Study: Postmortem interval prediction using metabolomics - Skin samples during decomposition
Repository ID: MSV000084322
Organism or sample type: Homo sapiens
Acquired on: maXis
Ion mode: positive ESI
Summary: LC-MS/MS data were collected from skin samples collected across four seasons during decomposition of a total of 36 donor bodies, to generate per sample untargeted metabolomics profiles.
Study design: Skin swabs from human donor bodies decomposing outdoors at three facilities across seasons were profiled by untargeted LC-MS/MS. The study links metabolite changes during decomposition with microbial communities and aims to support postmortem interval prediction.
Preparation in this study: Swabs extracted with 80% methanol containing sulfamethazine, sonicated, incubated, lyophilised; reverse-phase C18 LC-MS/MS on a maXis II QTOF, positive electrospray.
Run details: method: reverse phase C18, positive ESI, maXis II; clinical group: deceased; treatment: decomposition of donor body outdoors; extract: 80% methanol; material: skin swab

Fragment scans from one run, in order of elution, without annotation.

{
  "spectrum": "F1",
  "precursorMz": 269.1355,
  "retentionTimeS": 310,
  "peakList": {"149.1323": 213, "168.0943": 124, "170.1434": 196, "183.1281": 155, "191.1105": 153, "211.0938": 190, "223.2063": 127, "248.2161": 109, "251.2010": 127, "252.2157": 141, "253.1550": 55, "257.0620": 193, "267.1475": 107, "269.1339": 999}
}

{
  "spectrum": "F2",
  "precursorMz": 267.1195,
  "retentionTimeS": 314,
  "peakList": {"97.0423": 111, "107.0502": 230, "107.0882": 151, "111.1215": 116, "139.1255": 204, "167.0899": 151, "179.1115": 223, "181.1246": 121, "209.1121": 118, "211.0558": 144, "215.1875": 116, "231.1407": 148, "231.1817": 130, "267.1223": 999}
}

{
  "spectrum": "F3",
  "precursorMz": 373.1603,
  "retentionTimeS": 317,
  "peakList": {"173.0730": 174, "179.0749": 235, "201.1480": 227, "232.1358": 150, "248.2134": 203, "257.0848": 182, "268.2611": 999, "269.2563": 446, "269.2775": 267, "336.2196": 182, "357.2198": 232, "371.2595": 275, "371.2843": 278, "371.3292": 345}
}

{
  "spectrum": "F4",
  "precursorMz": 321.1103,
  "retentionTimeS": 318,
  "peakList": {"143.0971": 25, "196.0636": 37, "201.1188": 32, "213.0327": 27, "232.0552": 39, "248.1554": 20, "251.0931": 30, "258.2303": 24, "267.1105": 27, "302.1992": 23, "319.2180": 28, "319.2910": 40, "319.3253": 48, "321.1091": 999}
}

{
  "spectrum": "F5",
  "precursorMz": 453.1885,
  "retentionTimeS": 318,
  "peakList": {"97.1024": 207, "149.1007": 139, "165.0864": 164, "193.0859": 154, "205.0110": 147, "207.1089": 210, "233.0756": 240, "243.1920": 162, "253.1261": 175, "273.1126": 131, "381.0034": 137, "419.1911": 126, "439.2931": 126, "453.1942": 999}
}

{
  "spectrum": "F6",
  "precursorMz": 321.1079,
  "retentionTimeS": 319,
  "peakList": {"133.0145": 63, "147.1001": 61, "149.0672": 57, "155.1402": 61, "171.0680": 59, "179.0665": 61, "191.0922": 56, "209.0392": 60, "313.1108": 62, "319.1790": 108, "319.2297": 74, "319.2902": 74, "319.3135": 77, "321.1057": 999}
}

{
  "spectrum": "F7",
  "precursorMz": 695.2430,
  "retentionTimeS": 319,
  "peakList": {"335.2169": 109, "337.1037": 439, "338.1090": 73, "339.2189": 38, "355.1640": 48, "365.0678": 43, "365.1413": 64, "379.2021": 41, "381.1280": 999, "382.1312": 146, "383.1374": 55, "465.1346": 38, "693.3518": 37, "693.4063": 66}
}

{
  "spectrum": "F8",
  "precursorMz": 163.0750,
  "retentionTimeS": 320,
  "peakList": {"89.0600": 36, "105.0134": 50, "105.0346": 325, "113.1336": 31, "163.0732": 999}
}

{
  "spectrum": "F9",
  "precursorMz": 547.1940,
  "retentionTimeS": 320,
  "peakList": {"233.0783": 284, "234.0791": 50, "261.1052": 55, "309.1728": 36, "335.2185": 145, "337.0348": 39, "337.1045": 999, "338.0342": 44, "338.1131": 191, "545.1330": 47, "545.1774": 56, "545.2660": 42, "545.2987": 50, "545.3436": 81}
}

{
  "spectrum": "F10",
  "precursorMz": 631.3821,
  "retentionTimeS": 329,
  "peakList": {"89.0202": 44, "149.0203": 59, "149.0605": 999, "150.0649": 55, "227.1231": 55, "264.2350": 70, "279.2369": 43, "281.2443": 148, "299.2526": 162, "315.1240": 126, "317.1328": 116, "317.2488": 63, "337.0199": 43, "337.1011": 247}
}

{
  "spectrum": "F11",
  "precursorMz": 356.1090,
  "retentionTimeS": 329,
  "peakList": {"149.0398": 173, "149.0610": 999, "164.1511": 138, "165.1272": 218, "171.1147": 151, "178.1226": 170, "181.1270": 284, "183.1039": 157, "187.1512": 165, "197.0089": 197, "240.0574": 130, "262.2229": 345, "275.2392": 189, "319.2202": 141}
}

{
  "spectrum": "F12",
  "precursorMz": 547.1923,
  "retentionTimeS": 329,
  "peakList": {"149.0616": 19, "175.1449": 16, "233.0750": 130, "234.0858": 36, "248.0571": 16, "291.1576": 22, "336.9902": 18, "337.1030": 999, "338.1090": 213, "339.0598": 26, "339.0966": 17, "473.2534": 16, "545.1451": 16, "545.1865": 19}
}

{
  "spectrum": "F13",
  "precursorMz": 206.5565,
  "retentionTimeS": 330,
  "peakList": {"81.0354": 169, "82.9585": 202, "105.0163": 325, "105.0355": 999, "106.0320": 226, "111.0748": 156, "149.0556": 176, "165.9983": 196, "195.0530": 186, "196.9699": 219, "196.9960": 139, "197.0274": 120, "204.9926": 232}
}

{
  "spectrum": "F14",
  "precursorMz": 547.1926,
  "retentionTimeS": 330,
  "peakList": {"164.0805": 14, "233.0456": 26, "233.0770": 126, "234.0798": 46, "236.0548": 15, "261.1038": 27, "337.0222": 35, "337.0397": 41, "337.1028": 999, "337.2799": 15, "338.1096": 159, "545.1595": 22, "545.1857": 24, "545.2784": 16}
}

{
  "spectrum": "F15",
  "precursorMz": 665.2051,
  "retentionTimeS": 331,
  "peakList": {"107.0842": 63, "123.0440": 65, "333.1702": 71, "334.1040": 65, "337.1075": 999, "338.1077": 200, "349.1239": 58, "350.1156": 101, "351.1118": 79, "351.2059": 95, "353.0720": 184, "355.2457": 62, "366.6775": 87, "389.2523": 68}
}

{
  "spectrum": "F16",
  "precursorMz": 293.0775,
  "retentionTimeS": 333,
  "peakList": {"95.0813": 74, "121.1017": 55, "133.0948": 65, "149.0625": 165, "151.1163": 65, "159.1108": 60, "161.0972": 55, "165.0822": 76, "171.0910": 69, "193.1265": 56, "227.1794": 52, "277.1827": 57, "291.1969": 72, "293.0796": 999}
}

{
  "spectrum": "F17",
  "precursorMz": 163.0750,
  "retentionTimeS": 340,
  "peakList": {"105.0324": 275, "106.0293": 107, "107.0723": 67, "163.0732": 999}
}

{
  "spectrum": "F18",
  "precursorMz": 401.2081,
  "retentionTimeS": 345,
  "peakList": {"105.0302": 425, "151.0949": 999, "177.0635": 857, "179.0007": 331, "199.0363": 355, "221.1497": 343, "278.8180": 349, "279.1272": 384, "319.2290": 366, "319.2823": 756, "320.2950": 378, "399.0911": 556, "399.2299": 443, "399.2998": 662}
}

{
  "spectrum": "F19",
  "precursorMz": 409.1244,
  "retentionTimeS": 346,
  "peakList": {"95.0415": 70, "155.0555": 61, "209.0958": 45, "239.1876": 48, "257.1372": 44, "287.0819": 59, "339.2138": 50, "375.2310": 57, "379.2989": 70, "383.1445": 44, "393.3550": 55, "407.1526": 108, "407.2038": 50, "409.1220": 999}
}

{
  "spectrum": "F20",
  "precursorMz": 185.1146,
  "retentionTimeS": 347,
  "peakList": {"131.0851": 20, "167.1103": 100, "185.1115": 999}
}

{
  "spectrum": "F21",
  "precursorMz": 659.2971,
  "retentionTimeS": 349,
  "peakList": {"277.0727": 23, "289.1186": 54, "337.1032": 180, "338.0983": 19, "345.0916": 24, "345.1789": 999, "346.1828": 189, "347.1840": 20}
}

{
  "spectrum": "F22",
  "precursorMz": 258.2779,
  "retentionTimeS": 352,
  "peakList": {"117.0775": 51, "125.0999": 58, "129.0012": 50, "143.0777": 58, "164.0777": 61, "180.1133": 54, "207.1415": 58, "225.1147": 87, "231.0501": 50, "240.1502": 42, "240.2693": 45, "243.1619": 79, "258.2764": 999}
}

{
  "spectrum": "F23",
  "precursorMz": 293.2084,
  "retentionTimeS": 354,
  "peakList": {"105.0761": 80, "135.1165": 45, "149.0688": 46, "175.1164": 51, "175.1543": 56, "179.1425": 58, "181.1645": 54, "238.1135": 68, "247.2110": 57, "275.2079": 119, "277.1304": 58, "291.1540": 66, "291.2417": 56, "293.2075": 999}
}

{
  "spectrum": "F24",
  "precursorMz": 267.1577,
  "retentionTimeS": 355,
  "peakList": {"97.0981": 126, "111.1184": 187, "125.1000": 165, "141.0891": 121, "147.0861": 153, "151.1203": 121, "183.0392": 150, "197.1497": 111, "200.9820": 133, "231.2131": 128, "249.1317": 131, "251.2178": 150, "265.1294": 121, "267.1545": 999}
}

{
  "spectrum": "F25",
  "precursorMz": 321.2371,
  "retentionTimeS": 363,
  "peakList": {"163.1408": 65, "167.1103": 60, "185.1518": 31, "207.0860": 48, "209.1442": 63, "217.1398": 38, "240.2547": 20, "275.2383": 44, "281.2662": 78, "319.2247": 122, "321.2396": 999}
}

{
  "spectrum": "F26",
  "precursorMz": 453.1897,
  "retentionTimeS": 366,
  "peakList": {"89.0586": 517, "105.0327": 999, "121.0883": 475, "125.1016": 482, "159.0939": 517, "183.1218": 482, "195.1291": 453, "199.0038": 432, "233.1611": 524, "249.0465": 425, "285.0337": 468, "331.1396": 872, "389.2632": 418, "425.3014": 418}
}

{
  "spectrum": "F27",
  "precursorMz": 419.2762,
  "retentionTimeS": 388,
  "peakList": {"87.0400": 10, "105.0350": 14, "131.0873": 11, "133.0855": 18, "163.0767": 103, "171.0547": 11, "177.1116": 13, "239.1588": 17, "293.1319": 30, "346.0683": 9, "365.1545": 12, "371.1975": 11, "401.2230": 10, "419.2764": 999}
}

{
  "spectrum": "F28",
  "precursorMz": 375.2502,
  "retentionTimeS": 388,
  "peakList": {"148.0898": 42, "149.0645": 35, "163.0764": 34, "165.0812": 43, "175.1184": 49, "177.0381": 36, "177.0915": 44, "195.1285": 57, "283.1702": 41, "319.3127": 43, "369.1659": 38, "370.2155": 36, "371.2072": 36, "375.2509": 999}
}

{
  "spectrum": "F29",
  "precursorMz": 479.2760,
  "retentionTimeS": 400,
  "peakList": {"137.0013": 178, "173.0020": 60, "191.0106": 149, "193.0628": 105, "200.9948": 77, "219.0044": 999, "220.0058": 50, "237.0141": 81, "275.0685": 144, "293.0779": 128, "349.1402": 281, "405.2038": 245, "423.2133": 133, "479.2739": 753}
}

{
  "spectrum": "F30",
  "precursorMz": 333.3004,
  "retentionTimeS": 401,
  "peakList": {"85.1059": 65, "89.0226": 95, "89.0630": 191, "114.1397": 56, "116.9937": 52, "117.0157": 52, "133.0899": 231, "149.0625": 216, "151.0957": 999, "152.1066": 142, "183.2143": 74, "240.2687": 89, "271.2267": 53, "333.2958": 518}
}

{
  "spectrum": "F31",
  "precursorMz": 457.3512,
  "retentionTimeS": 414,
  "peakList": {"95.0839": 23, "189.1614": 26, "207.1751": 57, "225.0748": 50, "229.1568": 64, "230.1446": 36, "233.1175": 24, "253.0699": 23, "271.0793": 39, "287.1821": 24, "327.1323": 55, "437.3380": 34, "455.3396": 146, "457.3452": 999}
}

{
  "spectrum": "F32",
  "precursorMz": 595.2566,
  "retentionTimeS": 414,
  "peakList": {"89.0640": 559, "133.0860": 730, "221.1382": 469, "261.1029": 347, "271.2660": 322, "315.3013": 376, "327.1994": 351, "375.1391": 999, "376.1454": 361, "415.2574": 612, "473.2145": 451, "474.2220": 415, "593.3347": 637, "593.4163": 712}
}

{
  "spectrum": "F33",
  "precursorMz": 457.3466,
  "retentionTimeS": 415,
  "peakList": {"175.0851": 38, "204.1390": 40, "211.1463": 40, "227.0541": 43, "231.1371": 38, "233.1764": 42, "269.0746": 42, "311.1348": 41, "362.3342": 40, "389.1570": 48, "441.3615": 40, "455.2668": 41, "455.3546": 168, "457.3462": 999}
}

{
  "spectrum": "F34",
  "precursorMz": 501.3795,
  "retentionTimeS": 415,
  "peakList": {"117.0724": 41, "137.1059": 25, "158.0342": 28, "166.1144": 35, "169.0923": 26, "261.1152": 27, "266.1593": 31, "313.1520": 32, "371.1252": 36, "498.2087": 32, "498.2753": 139, "499.2771": 96, "499.3436": 28, "501.3736": 999}
}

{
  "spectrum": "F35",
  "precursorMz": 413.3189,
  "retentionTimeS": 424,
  "peakList": {"141.0443": 29, "141.1236": 38, "177.0622": 42, "189.1525": 38, "249.2270": 45, "270.1991": 28, "295.2643": 43, "377.3414": 29, "393.3017": 28, "393.3185": 28, "411.2699": 35, "411.3125": 51, "411.3627": 174, "413.3226": 999}
}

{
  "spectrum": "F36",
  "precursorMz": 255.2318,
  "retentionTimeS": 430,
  "peakList": {"97.0686": 771, "111.0514": 419, "135.1191": 698, "149.1293": 426, "154.0919": 507, "163.1455": 404, "167.1351": 397, "181.1698": 566, "195.2146": 492, "219.1891": 551, "220.2083": 676, "237.1789": 566, "237.2141": 999, "239.2053": 433}
}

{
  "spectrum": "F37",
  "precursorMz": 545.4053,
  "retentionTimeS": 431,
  "peakList": {"115.0782": 146, "117.0929": 101, "121.0597": 82, "174.1339": 104, "197.1134": 80, "231.1681": 79, "233.0742": 102, "241.1984": 77, "272.1929": 89, "319.2174": 84, "337.0663": 104, "337.1041": 842, "338.1169": 116, "545.4020": 999}
}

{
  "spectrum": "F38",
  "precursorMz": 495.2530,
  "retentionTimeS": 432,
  "peakList": {"109.0608": 21, "121.0688": 19, "177.1143": 33, "280.1981": 20, "327.0475": 19, "327.0738": 30, "383.1276": 137, "439.1920": 130, "440.1478": 20, "440.1899": 42, "479.3959": 23, "492.3528": 17, "493.3273": 129, "495.2561": 999}
}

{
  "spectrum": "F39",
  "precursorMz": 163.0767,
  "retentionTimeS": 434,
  "peakList": {"91.9741": 73, "105.0199": 99, "105.0347": 247, "163.0779": 999}
}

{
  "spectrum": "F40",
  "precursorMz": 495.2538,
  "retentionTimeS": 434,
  "peakList": {"89.0630": 41, "101.0623": 74, "231.1322": 34, "293.1311": 33, "295.1449": 37, "337.1133": 48, "411.1770": 57, "439.1821": 130, "440.1985": 58, "464.2783": 35, "479.3921": 44, "492.3131": 46, "493.3269": 201, "495.2516": 999}
}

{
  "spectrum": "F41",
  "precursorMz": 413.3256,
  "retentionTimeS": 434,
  "peakList": {"83.0318": 55, "159.1187": 42, "161.1370": 58, "185.0823": 57, "205.0488": 47, "233.1767": 52, "251.1038": 44, "299.2563": 46, "303.2504": 45, "314.2213": 44, "395.3445": 52, "397.3435": 42, "411.3687": 62, "413.3205": 999}
}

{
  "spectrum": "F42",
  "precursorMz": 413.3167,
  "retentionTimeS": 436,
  "peakList": {"109.1009": 93, "135.1160": 74, "159.1133": 135, "163.0791": 80, "174.1305": 69, "237.2224": 67, "263.2469": 69, "275.3323": 86, "285.1815": 66, "373.2702": 65, "379.3287": 95, "395.3721": 118, "411.3596": 142, "413.3225": 999}
}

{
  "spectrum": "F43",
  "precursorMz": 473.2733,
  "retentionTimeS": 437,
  "peakList": {"113.0212": 617, "184.9897": 300, "185.0088": 437, "203.0209": 590, "213.0033": 348, "231.0069": 955, "241.0595": 339, "287.0803": 973, "315.1431": 946, "343.1248": 999, "371.1890": 444, "372.2140": 345, "471.3077": 424, "471.3434": 981}
}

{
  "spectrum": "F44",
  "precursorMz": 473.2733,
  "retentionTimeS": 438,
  "peakList": {"139.0039": 425, "212.9982": 999, "231.0203": 316, "259.0853": 654, "261.1108": 506, "269.0579": 590, "287.0745": 383, "315.1448": 938, "343.1205": 470, "371.1705": 326, "373.2264": 396, "399.1955": 351, "471.2832": 335, "471.3257": 993}
}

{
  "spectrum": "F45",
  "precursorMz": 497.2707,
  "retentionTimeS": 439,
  "peakList": {"133.0898": 35, "137.0984": 38, "261.1033": 82, "365.1899": 102, "366.2082": 43, "385.1482": 64, "393.2007": 38, "439.1896": 38, "441.2023": 221, "479.3824": 106, "480.4118": 46, "494.3559": 75, "495.2569": 432, "497.2712": 999}
}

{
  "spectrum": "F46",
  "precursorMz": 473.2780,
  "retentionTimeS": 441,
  "peakList": {"185.0074": 634, "203.0238": 303, "213.0012": 289, "221.1494": 210, "231.0154": 309, "233.0711": 379, "261.1013": 603, "269.1373": 250, "298.1214": 210, "317.1640": 511, "319.2641": 191, "373.2072": 320, "453.3448": 289, "471.3283": 999}
}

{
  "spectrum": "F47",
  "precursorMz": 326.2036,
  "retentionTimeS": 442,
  "peakList": {"80.9999": 606, "133.0872": 606, "141.0901": 678, "143.1053": 559, "164.1592": 642, "177.0518": 606, "184.0853": 737, "200.9957": 618, "263.2615": 488, "271.1544": 761, "308.2561": 618, "308.2986": 999, "322.9609": 654, "323.2186": 559}
}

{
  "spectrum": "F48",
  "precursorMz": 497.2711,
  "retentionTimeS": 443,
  "peakList": {"184.1002": 37, "221.1435": 47, "261.1113": 62, "262.1217": 34, "277.2145": 166, "295.2293": 101, "341.1321": 41, "385.1492": 51, "441.1420": 36, "441.2001": 99, "442.1947": 57, "495.2528": 158, "495.3540": 58, "497.2715": 999}
}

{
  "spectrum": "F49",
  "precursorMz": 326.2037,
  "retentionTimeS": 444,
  "peakList": {"145.0311": 79, "211.1613": 117, "213.0615": 111, "223.1803": 58, "239.1806": 88, "247.2291": 90, "263.2628": 60, "269.1124": 88, "269.1333": 77, "326.2017": 999}
}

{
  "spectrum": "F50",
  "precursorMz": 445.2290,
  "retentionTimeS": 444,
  "peakList": {"85.1038": 67, "94.0755": 74, "161.0985": 110, "177.1708": 81, "195.1717": 70, "233.0620": 90, "259.0431": 130, "285.1762": 115, "287.1036": 103, "315.0996": 254, "389.0934": 74, "389.1627": 105, "443.3331": 575, "445.2283": 999}
}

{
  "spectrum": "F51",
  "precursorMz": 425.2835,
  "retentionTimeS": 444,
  "peakList": {"180.9876": 749, "182.9938": 157, "207.1543": 166, "237.0571": 217, "293.1148": 540, "311.1250": 233, "349.1441": 198, "367.1790": 198, "407.2500": 152, "407.3372": 152, "423.1866": 206, "423.2619": 502, "423.3501": 263, "425.2839": 999}
}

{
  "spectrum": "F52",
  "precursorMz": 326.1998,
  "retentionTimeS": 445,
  "peakList": {"93.0722": 563, "121.0860": 389, "125.0998": 365, "131.0869": 587, "158.2072": 508, "181.1112": 460, "185.1458": 444, "251.1984": 436, "257.1307": 325, "263.2474": 452, "269.1310": 999, "280.0891": 444, "309.2167": 341, "324.2632": 381}
}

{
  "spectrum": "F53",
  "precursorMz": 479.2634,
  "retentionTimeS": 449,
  "peakList": {"93.0739": 43, "95.0915": 35, "101.0831": 51, "153.0848": 44, "175.0833": 38, "179.1110": 42, "196.0461": 44, "323.1633": 40, "349.1253": 35, "367.1194": 47, "417.3196": 43, "423.2029": 186, "463.2986": 38, "479.2596": 999}
}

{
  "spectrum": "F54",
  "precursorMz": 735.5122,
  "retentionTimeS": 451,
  "peakList": {"107.0849": 318, "157.1104": 323, "201.1051": 380, "219.0961": 318, "317.2502": 335, "337.1058": 511, "345.2510": 318, "357.1578": 369, "363.2280": 363, "365.0916": 545, "365.1297": 999, "397.3426": 374, "423.3388": 335, "495.3250": 318}
}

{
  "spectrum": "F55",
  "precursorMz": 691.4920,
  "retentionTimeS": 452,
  "peakList": {"81.0517": 26, "107.0532": 27, "139.0817": 26, "234.1387": 28, "262.9730": 25, "267.0422": 29, "309.2433": 30, "317.1556": 38, "325.1895": 29, "337.1111": 33, "350.2854": 25, "485.3177": 25, "670.5449": 27, "691.4931": 999}
}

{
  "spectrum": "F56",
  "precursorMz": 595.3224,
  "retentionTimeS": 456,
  "peakList": {"99.0090": 186, "155.0689": 132, "180.9892": 999, "199.0008": 137, "262.9970": 170, "293.0985": 101, "293.1212": 112, "311.1212": 109, "319.0687": 96, "409.1327": 153, "465.1543": 158, "465.1786": 160, "521.2506": 246, "579.3033": 103}
}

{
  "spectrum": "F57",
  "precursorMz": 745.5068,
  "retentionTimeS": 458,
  "peakList": {"217.1157": 427, "227.1704": 406, "337.1180": 372, "365.1274": 848, "389.1494": 372, "393.2148": 372, "407.1564": 386, "433.3127": 469, "445.2211": 544, "446.2515": 441, "631.4586": 406, "742.5174": 489, "743.4466": 999, "743.4998": 503}
}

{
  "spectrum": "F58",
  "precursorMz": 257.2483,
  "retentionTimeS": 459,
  "peakList": {"89.0561": 790, "105.0273": 999, "139.1102": 339, "164.9591": 242, "239.1214": 483}
}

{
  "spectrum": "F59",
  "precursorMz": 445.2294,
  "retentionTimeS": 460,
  "peakList": {"95.0820": 68, "111.0110": 77, "175.1460": 74, "179.1749": 83, "233.0569": 68, "235.1456": 69, "259.0390": 94, "315.1014": 84, "316.1001": 81, "389.1646": 160, "424.3406": 66, "425.3444": 241, "443.3252": 408, "445.2322": 999}
}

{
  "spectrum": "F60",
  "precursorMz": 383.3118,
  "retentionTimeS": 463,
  "peakList": {"93.0648": 22, "99.0655": 25, "125.0671": 24, "159.1160": 26, "189.1049": 22, "213.0287": 26, "243.0616": 21, "322.1615": 22, "338.3427": 23, "339.1307": 31, "365.2914": 21, "381.2837": 48, "381.3380": 24, "383.3090": 999}
}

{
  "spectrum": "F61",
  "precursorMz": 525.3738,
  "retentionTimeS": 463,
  "peakList": {"99.0468": 20, "153.0897": 22, "195.0672": 17, "221.1215": 16, "241.1137": 20, "243.0729": 18, "257.2253": 21, "309.2759": 16, "381.1821": 19, "481.3205": 19, "487.3599": 42, "523.2954": 50, "523.3636": 134, "525.3746": 999}
}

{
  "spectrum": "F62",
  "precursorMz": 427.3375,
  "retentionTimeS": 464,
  "peakList": {"95.0803": 99, "133.0874": 101, "139.1454": 73, "163.1475": 90, "199.1379": 64, "241.0728": 70, "251.1204": 56, "342.2271": 57, "381.3136": 59, "393.3185": 62, "394.3652": 59, "407.3460": 105, "425.3470": 127, "427.3399": 999}
}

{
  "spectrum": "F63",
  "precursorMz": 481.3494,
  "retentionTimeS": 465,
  "peakList": {"101.0598": 25, "111.1220": 28, "125.0975": 27, "179.1376": 30, "180.9686": 65, "189.1158": 40, "198.9963": 25, "293.7480": 26, "330.3099": 29, "391.2833": 26, "405.2188": 31, "419.3669": 27, "465.3592": 25, "481.3474": 999}
}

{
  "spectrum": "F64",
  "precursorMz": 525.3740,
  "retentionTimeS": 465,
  "peakList": {"121.0951": 61, "138.0652": 48, "165.0869": 51, "175.1358": 63, "203.1276": 47, "217.1707": 57, "239.0510": 56, "241.1983": 48, "251.0466": 69, "283.1776": 64, "285.0639": 62, "425.3368": 51, "523.3579": 364, "525.3683": 999}
}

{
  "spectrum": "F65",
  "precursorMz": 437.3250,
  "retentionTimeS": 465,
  "peakList": {"109.0995": 57, "214.1720": 58, "259.1808": 62, "309.2479": 71, "311.2842": 93, "312.2779": 60, "325.2921": 65, "391.3244": 59, "392.3545": 68, "421.3289": 87, "435.2499": 183, "435.3321": 84, "435.3879": 58, "437.3252": 999}
}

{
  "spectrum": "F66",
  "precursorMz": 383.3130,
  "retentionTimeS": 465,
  "peakList": {"125.1335": 142, "159.1195": 187, "235.1256": 184, "241.1331": 154, "251.1558": 170, "325.2028": 140, "327.2711": 179, "338.3452": 176, "350.2688": 128, "381.1407": 134, "381.2553": 301, "381.2937": 368, "381.3392": 167, "383.3150": 999}
}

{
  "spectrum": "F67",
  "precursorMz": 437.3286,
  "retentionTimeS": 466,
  "peakList": {"113.1249": 68, "133.0917": 96, "163.1469": 60, "189.1238": 59, "219.2237": 65, "237.0505": 75, "258.1570": 64, "267.2751": 78, "311.2690": 156, "313.2735": 71, "419.2681": 60, "422.3779": 60, "435.2998": 80, "437.3298": 999}
}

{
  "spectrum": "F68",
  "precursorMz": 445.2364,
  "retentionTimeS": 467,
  "peakList": {"151.1497": 158, "179.0672": 243, "199.1557": 154, "211.1351": 164, "287.2003": 214, "315.0779": 196, "371.1626": 175, "386.2755": 152, "405.2623": 177, "410.3559": 194, "427.3557": 250, "428.3657": 248, "443.3239": 983, "445.2306": 999}
}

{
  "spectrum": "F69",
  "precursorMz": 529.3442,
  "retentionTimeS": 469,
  "peakList": {"195.0634": 206, "223.0621": 124, "251.0548": 999, "251.1277": 174, "269.0660": 440, "270.0757": 104, "279.1269": 130, "325.1276": 819, "326.1299": 131, "353.1990": 108, "381.1877": 447, "382.1799": 128, "455.2682": 329, "456.2439": 117}
}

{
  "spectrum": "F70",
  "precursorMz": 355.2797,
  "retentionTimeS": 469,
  "peakList": {"109.1058": 163, "132.0343": 110, "177.1513": 150, "220.2113": 155, "223.2057": 110, "242.2165": 92, "269.2418": 125, "331.2932": 214, "332.3085": 122, "335.3290": 191, "336.3152": 138, "353.1967": 110, "353.2631": 242, "355.2794": 999}
}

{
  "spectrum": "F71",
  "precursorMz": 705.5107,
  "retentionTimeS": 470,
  "peakList": {"98.9714": 9, "177.0866": 12, "338.1135": 10, "351.0748": 11, "364.9243": 9, "365.1251": 61, "366.1375": 16, "397.2297": 9, "591.0139": 10, "702.4626": 17, "702.5298": 16, "702.5859": 11, "703.4619": 13, "705.5070": 999}
}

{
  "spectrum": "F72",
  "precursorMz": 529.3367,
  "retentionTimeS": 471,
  "peakList": {"223.0605": 556, "251.0062": 340, "251.0556": 999, "252.0573": 296, "269.0668": 545, "270.0641": 629, "325.1289": 853, "381.1886": 915, "425.2567": 282, "455.2645": 285, "456.2504": 318, "477.2649": 282, "485.3775": 366, "527.3184": 296}
}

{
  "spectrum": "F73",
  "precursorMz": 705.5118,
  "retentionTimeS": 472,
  "peakList": {"99.0440": 33, "163.0729": 61, "233.1822": 33, "259.1009": 32, "299.1985": 38, "323.0695": 38, "365.0807": 54, "365.1237": 317, "366.1252": 89, "383.0302": 31, "465.3598": 59, "555.2982": 34, "703.4695": 45, "705.5099": 999}
}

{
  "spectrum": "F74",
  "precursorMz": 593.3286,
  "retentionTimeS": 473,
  "peakList": {"101.0592": 113, "133.0859": 99, "167.1216": 92, "177.1092": 101, "253.2484": 87, "293.2077": 127, "369.1542": 94, "371.2325": 122, "520.2568": 82, "537.2555": 244, "538.2687": 107, "591.3163": 99, "591.4253": 109, "593.3273": 999}
}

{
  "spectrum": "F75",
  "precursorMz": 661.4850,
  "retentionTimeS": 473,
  "peakList": {"99.0831": 94, "117.0621": 77, "117.0912": 244, "175.1347": 319, "233.1740": 77, "244.1644": 90, "291.2149": 170, "313.1865": 84, "389.2260": 95, "447.2745": 95, "505.3051": 84, "505.3398": 77, "659.4758": 86, "661.4803": 999}
}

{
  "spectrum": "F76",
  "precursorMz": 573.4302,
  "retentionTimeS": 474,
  "peakList": {"133.0826": 16, "190.9822": 18, "208.9959": 15, "236.9875": 22, "237.0070": 24, "255.0198": 22, "259.1302": 15, "261.1047": 33, "337.1035": 47, "338.0424": 15, "365.1126": 18, "365.1350": 19, "444.2075": 18, "573.4329": 999}
}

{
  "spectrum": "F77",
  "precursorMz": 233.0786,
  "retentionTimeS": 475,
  "peakList": {"232.9960": 104, "233.0235": 45, "233.0772": 999, "233.1752": 22, "233.2252": 7}
}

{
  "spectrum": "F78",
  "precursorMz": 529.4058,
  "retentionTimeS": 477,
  "peakList": {"95.0860": 36, "149.0726": 36, "160.0298": 42, "176.1533": 46, "187.1540": 53, "201.1635": 54, "213.0742": 36, "251.0465": 75, "269.0732": 36, "325.1253": 68, "389.3278": 41, "467.3450": 51, "527.3897": 44, "529.4106": 999}
}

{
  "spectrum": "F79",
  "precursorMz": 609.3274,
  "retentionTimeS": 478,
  "peakList": {"98.0646": 54, "217.1582": 62, "293.2135": 101, "319.2917": 54, "321.2061": 73, "353.2691": 62, "441.1450": 68, "496.2319": 55, "498.2191": 53, "553.2603": 185, "554.2694": 150, "607.3472": 526, "607.4618": 97, "609.3253": 999}
}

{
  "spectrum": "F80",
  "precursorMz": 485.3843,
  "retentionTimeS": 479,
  "peakList": {"171.0255": 40, "199.1489": 26, "224.9518": 36, "231.1249": 33, "241.1891": 33, "265.2551": 34, "283.1671": 52, "291.0893": 40, "373.2059": 28, "407.3618": 32, "465.3817": 32, "466.3838": 29, "483.3528": 38, "485.3799": 999}
}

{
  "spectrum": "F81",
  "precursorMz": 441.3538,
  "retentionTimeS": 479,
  "peakList": {"137.1264": 37, "179.1406": 30, "183.0355": 32, "189.0901": 30, "225.1832": 32, "237.1356": 31, "285.1287": 31, "384.3566": 33, "421.3141": 69, "425.3464": 104, "426.3521": 35, "439.3148": 57, "439.3603": 53, "441.3541": 999}
}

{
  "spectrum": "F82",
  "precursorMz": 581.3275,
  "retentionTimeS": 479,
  "peakList": {"99.0439": 60, "161.0208": 63, "239.1279": 72, "262.9910": 70, "291.1950": 59, "303.1819": 76, "305.1295": 69, "307.1437": 59, "307.2361": 70, "407.2068": 119, "479.2645": 61, "505.2698": 69, "565.4792": 73, "581.3306": 999}
}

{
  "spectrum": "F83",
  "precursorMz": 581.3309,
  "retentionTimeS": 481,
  "peakList": {"99.0472": 495, "193.0079": 514, "205.0118": 666, "221.0500": 761, "223.0270": 618, "249.0745": 523, "251.0066": 561, "262.9812": 808, "263.0008": 999, "409.2296": 495, "525.1511": 571, "564.4590": 561, "579.3454": 856, "579.4276": 609}
}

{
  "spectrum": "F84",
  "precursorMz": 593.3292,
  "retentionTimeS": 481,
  "peakList": {"149.0964": 77, "309.2674": 94, "310.2798": 130, "433.3696": 94, "481.2147": 100, "495.3265": 86, "517.2898": 98, "534.4191": 78, "537.2592": 232, "538.2722": 81, "575.4079": 74, "591.3812": 167, "591.4364": 85, "593.3244": 999}
}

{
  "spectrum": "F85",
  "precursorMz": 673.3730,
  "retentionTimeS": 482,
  "peakList": {"199.1496": 72, "239.0504": 64, "295.0668": 61, "305.0623": 99, "323.0565": 71, "407.2036": 332, "471.8956": 73, "509.2670": 59, "617.2938": 60, "655.4025": 58, "669.9117": 64, "670.9458": 183, "671.4715": 69, "673.3703": 999}
}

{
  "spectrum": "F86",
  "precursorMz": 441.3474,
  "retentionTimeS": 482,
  "peakList": {"123.0786": 218, "161.1247": 227, "169.1642": 256, "176.0798": 213, "201.1235": 346, "217.2033": 204, "232.1316": 260, "265.2107": 232, "400.2715": 275, "421.3201": 260, "438.3245": 199, "439.2517": 213, "439.3555": 649, "441.3531": 999}
}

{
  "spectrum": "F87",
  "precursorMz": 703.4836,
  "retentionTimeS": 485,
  "peakList": {"179.0691": 435, "183.0305": 467, "231.0667": 570, "261.1013": 525, "285.0998": 487, "319.0585": 448, "321.2357": 435, "365.0629": 519, "515.4308": 442, "699.5129": 455, "700.4580": 794, "700.4919": 615, "701.4529": 538, "701.5305": 999}
}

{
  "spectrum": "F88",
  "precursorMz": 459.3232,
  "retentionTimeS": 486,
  "peakList": {"93.0551": 68, "95.0770": 73, "180.0990": 66, "197.1264": 78, "221.1502": 66, "241.2000": 65, "255.2365": 83, "439.3357": 216, "440.2955": 82, "440.3534": 93, "440.3809": 75, "457.2898": 155, "457.3636": 219, "459.3216": 999}
}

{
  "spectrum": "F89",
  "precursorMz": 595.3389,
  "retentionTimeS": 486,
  "peakList": {"233.1620": 84, "234.1422": 82, "299.2657": 80, "311.2947": 184, "445.2496": 82, "466.1528": 81, "466.1887": 75, "482.2015": 71, "483.2388": 78, "539.2440": 187, "592.4164": 84, "593.3401": 140, "593.4811": 75, "595.3435": 999}
}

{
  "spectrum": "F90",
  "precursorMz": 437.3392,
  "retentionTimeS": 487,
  "peakList": {"137.0956": 100, "177.1674": 96, "187.1099": 82, "187.1421": 101, "213.0923": 116, "228.0593": 85, "257.1440": 84, "263.2022": 96, "275.1954": 82, "353.2580": 95, "379.2455": 82, "395.2986": 84, "435.3392": 103, "437.3332": 999}
}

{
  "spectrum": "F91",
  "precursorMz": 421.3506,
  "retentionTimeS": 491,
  "peakList": {"127.1068": 799, "147.1227": 788, "162.9790": 999, "177.1617": 999, "180.9895": 799, "187.1336": 658, "235.1457": 705, "243.2102": 881, "293.1155": 776, "311.2271": 729, "319.2177": 635, "327.2696": 588, "349.1786": 588, "379.2693": 752}
}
